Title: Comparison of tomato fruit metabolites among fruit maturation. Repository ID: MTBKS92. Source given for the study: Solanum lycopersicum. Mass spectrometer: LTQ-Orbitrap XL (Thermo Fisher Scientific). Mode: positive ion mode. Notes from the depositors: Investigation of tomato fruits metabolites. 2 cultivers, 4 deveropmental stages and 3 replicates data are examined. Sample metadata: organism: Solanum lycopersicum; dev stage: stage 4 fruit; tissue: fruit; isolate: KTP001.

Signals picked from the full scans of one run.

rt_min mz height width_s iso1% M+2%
73.17 199.146 4.1e4 12 - -
73.21 696.541 6.1e4 19 49 -
73.27 715.555 7.9e4 21 - -
73.27 534.937 4.4e4 14 - -
73.40 391.284 3.3e5 23 27 -
73.40 261.148 3.9e4 27 - -
73.43 149.023 6.6e4 27 - -
73.43 279.159 5.3e4 31 17 -
73.43 714.507 4.5e4 206 - -
73.46 697.480 3.5e4 218 - -
73.50 535.271 4.3e4 27 - -
73.69 199.149 5.2e4 24 - -
73.76 199.147 5.1e4 32 - -
73.76 327.100 3.7e4 17 - -
73.88 327.079 4.0e4 14 - -
73.94 199.150 4.5e4 14 - -
74.02 534.937 5.0e4 22 - -
74.05 303.305 5.3e4 23 23 -
74.05 338.354 4.1e4 11 - -
74.10 321.315 1.1e5 21 20 -
74.10 675.676 4.5e4 15 48 -
74.13 338.350 5.3e4 27 - -
74.13 338.332 4.6e4 27 - -
74.18 235.185 1.2e5 29 - -
74.21 199.145 5.0e4 33 - -
74.21 327.087 5.0e4 22 - -
74.21 327.091 3.9e4 15 - -
74.24 327.097 3.9e4 20 - -
74.27 235.174 6.1e4 18 - -
74.36 730.538 3.9e4 53 - -
74.39 195.088 6.9e4 55 - -
74.48 327.107 3.9e4 27 - -
74.55 235.184 1.3e5 12 - -
74.55 235.176 1.1e5 8 - -
74.55 235.186 8.4e4 16 - -
74.58 230.102 2.1e5 287 - -
74.74 195.088 6.1e4 27 - -
74.84 199.145 5.3e4 25 - -
74.90 130.050 2.5e5 210 - -
74.93 327.089 4.5e4 6 - -
74.93 199.149 4.3e4 7 - -
75.02 327.099 4.3e4 14 - -
75.11 338.342 2.6e5 27 - -
75.17 235.176 7.2e4 21 - -
75.17 578.397 3.6e4 7 - -
75.20 236.178 4.9e4 97 - -
75.20 199.150 4.3e4 20 - -
75.23 195.088 5.6e4 46 - -
75.31 111.020 5.2e4 93 - -
75.31 199.146 4.2e4 17 - -
75.37 540.947 5.3e4 27 - -
75.40 534.937 6.2e4 13 - -
75.45 327.068 4.6e4 5 - -
75.48 235.176 7.1e4 22 - -
75.54 327.087 3.8e4 23 - -
75.62 410.762 3.8e4 16 - -
75.75 327.066 5.6e4 9 - -
75.75 235.169 3.5e4 8 - -
75.78 199.146 4.6e4 25 - -
75.78 578.447 3.6e4 13 - -
75.96 235.175 5.7e4 28 - -
75.99 932.631 8.5e4 20 66 23
75.99 195.088 5.6e4 26 - -
75.99 591.498 4.8e4 17 30 -
76.06 578.280 3.5e4 14 - -
76.14 958.646 5.5e4 17 62 -
76.14 540.946 5.3e4 21 - -
76.14 235.176 4.6e4 15 - -
76.19 327.069 3.9e4 14 - -
76.22 195.088 5.5e4 100 - -
76.22 199.148 4.3e4 25 - -
76.22 535.271 4.2e4 71 - -
76.29 818.412 5.1e4 47 30 -
76.29 546.278 3.5e4 20 - -
76.37 738.507 1.9e5 25 44 12
76.39 199.145 5.4e4 6 - -
76.39 578.036 3.7e4 10 - -
76.45 327.074 4.2e4 17 - -
76.53 702.214 8.6e4 16 43 31
76.58 613.483 2.0e5 18 - -
76.66 540.612 6.0e4 71 - -
76.66 327.069 3.7e4 12 - -
76.72 235.184 9.2e4 15 - -
76.72 199.153 3.7e4 25 - -
76.83 551.425 4.0e4 17 - -
76.86 104.107 3.6e4 16 - -
76.89 568.427 1.6e5 14 43 7
76.98 327.069 3.7e4 12 - -
77.15 235.176 9.5e4 19 - -
77.21 199.154 6.4e4 13 - -
77.27 578.409 4.5e4 5 - -
77.30 327.065 3.6e4 13 - -
77.36 327.072 3.6e4 13 - -
77.43 235.176 5.6e4 28 - -
77.49 327.086 3.7e4 21 - -
77.52 327.092 3.8e4 13 - -
77.58 327.098 4.1e4 13 - -
77.84 199.158 4.9e4 12 - -
78.17 235.176 6.4e4 65 - -
78.17 199.155 3.6e4 12 - -
78.27 235.187 4.8e4 29 - -
78.43 235.175 7.7e4 33 - -
78.43 235.187 6.3e4 16 - -
78.53 378.045 3.8e4 57 - -
78.56 235.185 1.1e5 18 - -
78.59 327.076 4.1e4 41 - -
78.72 199.156 4.9e4 49 - -
78.76 327.071 4.7e4 14 - -
78.82 718.538 1.3e5 65 43 -
78.85 199.150 3.5e4 12 - -
79.12 934.646 9.1e4 24 56 20
79.25 744.554 7.3e4 106 - -
79.25 778.538 3.8e4 35 45 -
79.31 199.157 4.4e4 26 - -
79.41 615.498 1.4e5 18 42 9
79.44 199.159 5.0e4 22 - -
79.71 340.357 1.2e5 20 23 -
79.80 199.153 4.7e4 8 - -
79.90 366.373 5.5e4 17 32 -
80.09 235.175 5.2e4 25 - -
80.13 498.452 3.7e4 18 24 -
80.13 327.077 3.7e4 12 - -
80.22 235.185 9.5e4 47 - -
80.32 235.176 5.9e4 76 - -
80.32 199.156 3.6e4 16 - -
80.45 327.077 3.9e4 22 - -
80.78 818.914 4.1e4 59 - -
80.81 776.232 1.2e5 15 47 35
80.87 235.187 4.9e4 45 - -
80.87 199.157 3.5e4 19 - -
81.00 715.510 6.3e4 37 - -
81.07 540.947 4.8e4 51 - -
81.10 818.412 4.5e4 35 47 -
81.14 714.507 1.6e5 31 - -
81.17 199.155 4.3e4 29 - -
81.40 444.405 4.4e4 20 28 -
81.56 575.503 3.8e4 424 - -
81.76 327.072 3.9e4 12 - -
81.82 235.175 5.0e4 22 - -
81.86 835.533 4.5e4 385 48 -
81.95 199.156 3.7e4 12 - -
82.05 796.593 3.5e5 16 50 13
82.05 617.514 8.0e4 20 38 -
82.09 770.578 4.1e4 16 44 -
82.22 235.187 6.0e4 24 - -
82.25 235.176 6.8e4 26 - -
82.32 378.045 3.8e4 29 - -
82.35 327.066 3.9e4 10 - -
82.48 199.150 4.5e4 29 - -
82.51 235.185 6.7e4 37 - -
82.58 540.612 5.9e4 16 77 -
82.68 199.152 3.7e4 8 - -
82.74 235.175 5.3e4 27 - -
83.20 104.107 7.7e4 389 - -
83.27 235.175 6.4e4 45 - -
83.36 199.156 5.2e4 10 - -
83.36 235.171 3.9e4 16 - -
83.40 235.176 7.5e4 16 - -
83.49 199.153 4.0e4 24 - -
83.53 102.091 3.5e5 67 - -
83.56 744.554 1.2e5 85 - -
83.66 745.557 5.8e4 79 - -
83.92 199.156 4.1e4 14 - -
83.95 235.184 1.1e5 8 15 -
83.95 327.091 3.6e4 43 - -
84.22 850.251 1.2e5 12 64 47
84.61 772.593 7.5e4 18 46 10
84.91 798.609 6.1e4 18 50 12
84.91 641.270 3.8e4 981 - -
84.94 102.091 2.6e5 57 - -
84.97 235.176 8.8e4 16 - -
84.97 235.185 7.9e4 28 18 11
84.97 199.156 5.3e4 12 - -
84.97 327.084 4.4e4 8 - -
85.07 536.165 6.5e4 18 31 34
85.36 102.091 2.5e5 490 - -
85.36 235.174 6.7e4 33 - -
85.36 235.190 3.8e4 10 - -
85.40 199.155 4.4e4 12 - -
85.66 429.373 1.1e5 18 38 13
85.69 235.176 6.5e4 22 - -
85.79 852.560 6.5e4 275 - -
85.85 635.413 3.6e4 59 - -
85.95 199.155 3.9e4 10 - -
86.28 378.044 3.5e4 41 - -
86.48 235.175 7.5e4 26 - -
86.51 235.186 6.6e4 28 - -
86.74 235.175 7.7e4 28 - -
86.77 235.174 6.6e4 12 - -
86.90 924.270 9.0e4 14 90 58
86.94 199.154 4.2e4 8 - -
87.00 311.995 2.5e5 2553 - -
87.03 199.157 3.8e4 14 - -
87.20 832.241 4.7e4 43 - -
87.23 235.185 9.7e4 28 - -
87.26 235.176 8.4e4 24 - -
87.26 774.609 3.6e4 12 22 -
87.46 199.158 4.0e4 39 - -
87.66 376.029 3.5e4 12 - -
87.72 235.185 8.4e4 33 23 -
88.02 376.046 3.5e4 14 - -
88.18 690.507 4.0e4 327 - -
88.31 818.914 5.3e4 240 - -
88.34 614.484 2.7e5 873 - -
88.34 628.499 2.0e5 914 - -
88.34 659.513 9.2e4 842 - -
88.38 199.161 3.8e4 43 - -
88.44 708.511 7.5e4 16 53 14
88.44 327.070 3.8e4 32 - -
88.48 897.627 1.7e5 16 54 18
88.48 1038.485 1.2e5 16 63 79
88.48 764.538 1.0e5 14 49 19
88.48 750.522 8.3e4 16 58 19
88.48 694.496 6.1e4 16 47 -
88.48 721.507 4.1e4 14 - -
88.51 235.174 6.7e4 36 - -
88.51 732.547 3.7e4 796 - -
88.71 526.431 2.8e5 1075 - -
88.71 540.447 2.1e5 1061 - -
88.71 496.421 2.0e5 1061 - -
88.71 645.498 3.6e4 299 - -
88.94 199.164 3.7e4 30 - -
89.00 424.363 6.1e4 936 - -
89.00 620.582 3.7e4 35 34 -
89.13 998.289 7.0e4 12 82 62
89.36 382.029 8.0e4 2488 - -
89.40 199.165 3.7e4 20 - -
89.43 235.186 7.7e4 27 - -
89.46 235.176 9.7e4 35 - -
89.49 235.185 1.0e5 49 - -
89.63 199.164 3.6e4 14 - -
89.69 747.566 4.2e4 546 - -
89.76 235.174 7.2e4 18 - -
89.89 576.556 3.8e4 39 37 -
90.05 537.535 4.5e4 30 - -
90.31 235.175 7.1e4 30 - -
90.45 199.166 3.8e4 49 - -
90.45 327.055 3.6e4 16 - -
90.58 871.573 1.2e5 37 60 20
90.61 1123.678 1.7e5 751 - -
90.61 702.536 1.6e5 916 - -
90.61 615.487 9.3e4 849 - -
90.61 235.176 8.7e4 12 - -
90.61 717.555 4.7e4 828 - -
90.71 570.457 2.7e5 1061 - -
90.71 482.405 2.4e5 1077 29 -
90.71 658.510 2.2e5 908 - -
90.71 584.473 2.1e5 1036 32 -
90.71 1124.681 1.4e5 794 - -
90.71 629.503 6.9e4 849 - -
90.71 703.540 6.7e4 818 - -
91.00 235.176 7.2e4 24 - -
91.00 146.980 4.4e4 104 - -
91.04 760.578 6.4e4 849 - -
91.27 746.562 1.1e5 873 - -
91.27 571.461 8.4e4 914 - -
91.30 199.170 3.5e4 20 - -
91.40 235.169 4.5e4 28 - -
91.63 199.168 4.4e4 31 - -
91.66 468.389 1.0e5 885 - -
91.89 1102.699 6.1e4 916 - -
91.89 378.044 3.9e4 31 - -
91.92 333.300 4.0e4 786 - -
91.99 235.176 1.2e5 18 - -
91.99 376.046 3.5e4 22 - -
92.05 199.169 4.0e4 14 - -
92.08 235.186 8.6e4 53 - -
92.15 394.353 7.3e4 828 - -
92.25 439.382 4.5e4 802 - -
92.35 235.176 9.2e4 8 - -
92.84 600.468 9.9e4 849 - -
92.97 199.170 4.0e4 57 - -
93.00 377.326 8.4e4 912 - -
93.00 235.185 7.9e4 39 26 102
93.00 235.175 7.6e4 39 - -
93.20 438.379 1.8e5 873 - -
93.23 527.435 8.0e4 871 - -
93.23 497.424 5.4e4 849 - -
93.36 818.412 5.7e4 83 - -
93.43 199.174 4.9e4 8 - -
93.43 327.084 4.5e4 20 - -
93.66 235.187 6.0e4 27 14 -
93.72 199.172 3.7e4 33 - -
93.72 235.191 3.6e4 41 - -
93.79 235.169 3.8e4 18 - -
93.82 235.176 8.6e4 22 - -
93.89 199.173 3.6e4 22 - -
94.02 672.526 1.6e5 912 - -
94.02 716.552 1.1e5 873 - -
94.02 364.342 3.7e4 287 - -
94.15 235.175 8.8e4 18 - -
94.15 199.174 3.8e4 26 - -
94.18 541.450 5.8e4 877 - -
94.31 758.222 2.3e5 22 55 36
94.38 644.494 8.3e4 773 - -
94.54 810.415 2.9e5 718 80 -
94.71 235.185 1.2e5 79 - -
94.71 311.001 1.1e5 2537 - -
94.71 363.310 4.3e4 828 - -
94.74 453.398 4.0e4 802 - -
94.77 381.035 1.2e5 2540 - -
94.87 199.176 4.4e4 31 - -
95.03 1101.696 9.1e4 916 - -
95.03 236.178 6.1e4 734 - -
95.23 688.521 6.5e4 822 - -
95.52 199.180 4.6e4 22 - -
95.59 556.442 9.7e4 910 - -
95.69 235.191 3.7e4 49 - -
95.82 1118.723 1.1e5 830 - -
95.82 512.415 9.8e4 871 - -
95.82 235.187 6.5e4 41 - -
95.95 235.176 1.1e5 24 - -
95.95 199.179 3.9e4 16 - -
95.95 312.998 3.8e4 944 - -
96.01 235.175 8.3e4 67 - -
96.01 378.045 3.7e4 31 - -
96.11 199.180 3.8e4 6 - -
96.15 673.529 6.3e4 816 - -
96.18 790.589 4.0e4 828 - -
96.21 1125.685 4.5e4 731 - -
96.21 565.567 4.3e4 35 - -
96.47 235.185 9.8e4 37 - -
96.64 235.187 6.8e4 39 - -
96.67 199.179 3.9e4 33 - -
97.00 1119.726 7.2e4 875 - -
97.09 235.176 1.1e5 26 - -
97.19 235.169 4.2e4 45 - -
97.19 235.192 3.7e4 20 - -
97.19 199.180 3.7e4 28 - -
97.36 199.177 3.6e4 33 - -
97.42 235.171 4.1e4 41 - -
97.46 235.190 3.9e4 39 - -
97.62 327.078 3.6e4 10 - -
97.68 235.187 4.7e4 22 - -
97.75 144.982 1.2e5 198 - -
97.75 235.186 7.9e4 32 - -
97.85 102.091 2.2e5 192 - -
97.91 835.533 2.2e5 7 36 -
97.91 138.091 1.8e5 7 - -
97.91 575.503 1.3e5 12 38 -
97.91 112.087 4.5e4 7 - -
97.95 182.962 2.0e5 13 - -
97.95 223.988 1.2e5 15 - -
97.95 151.035 7.7e4 13 - -
97.95 327.056 5.1e4 6 - -
97.97 140.996 3.2e5 4 - -
97.97 100.510 2.7e5 6 - -
97.97 271.916 2.5e5 6 - -
97.97 289.889 2.4e5 6 - -
97.97 124.964 1.9e5 6 - -
97.97 230.890 1.9e5 6 - -
97.97 145.954 1.8e5 4 - -
97.97 181.988 1.6e5 4 12 -
97.97 115.964 1.4e5 8 - -
97.97 142.991 1.2e5 4 - -
97.97 141.983 1.2e5 4 - -
97.97 111.522 1.1e5 9 - -
97.97 138.980 1.1e5 6 - -
97.97 113.017 7.6e4 6 - -
97.97 171.992 6.5e4 8 - -
97.97 286.892 6.4e4 6 - -
97.97 126.960 6.0e4 8 - -
97.97 100.957 5.8e4 6 - -
97.97 199.181 5.7e4 14 - -
97.97 248.863 5.6e4 6 - -
97.97 101.509 5.3e4 8 - -
97.97 117.960 5.2e4 6 - -
97.97 140.976 4.9e4 6 - -
97.97 114.956 4.9e4 4 - -
97.97 100.014 4.0e4 6 - -
98.00 102.034 9.1e4 10 - -
98.00 154.967 7.3e4 20 - -
98.00 163.991 6.4e4 13 - -
98.00 195.993 6.0e4 16 - -
98.00 119.014 3.6e4 18 - -
98.02 110.008 6.1e4 17 - -
98.02 327.061 5.7e4 21 - -
98.02 280.118 4.1e4 48 - -
98.05 287.889 2.4e5 23 - -
98.05 180.990 8.7e4 43 - -
98.05 608.268 6.7e4 373 - -
98.05 246.862 6.5e4 16 - -
98.05 120.969 5.0e4 25 - -
98.08 327.066 5.6e4 15 - -
98.08 174.953 4.9e4 29 - -
98.08 140.951 4.8e4 15 - -
98.08 578.479 4.0e4 11 - -
98.10 172.956 1.4e5 25 - -
98.13 183.989 8.3e4 30 - -
98.13 327.049 5.4e4 27 - -
98.13 192.061 5.3e4 32 - -
98.13 131.930 4.9e4 18 - -
98.13 111.968 4.4e4 30 - -
98.13 150.020 4.0e4 10 - -
98.16 154.990 1.5e5 29 - -
98.16 173.030 1.3e5 58 - -
98.16 139.963 1.2e5 28 - -
98.16 199.179 7.9e4 20 - -
98.16 142.962 5.8e4 30 - -
98.16 142.959 5.4e4 22 - -
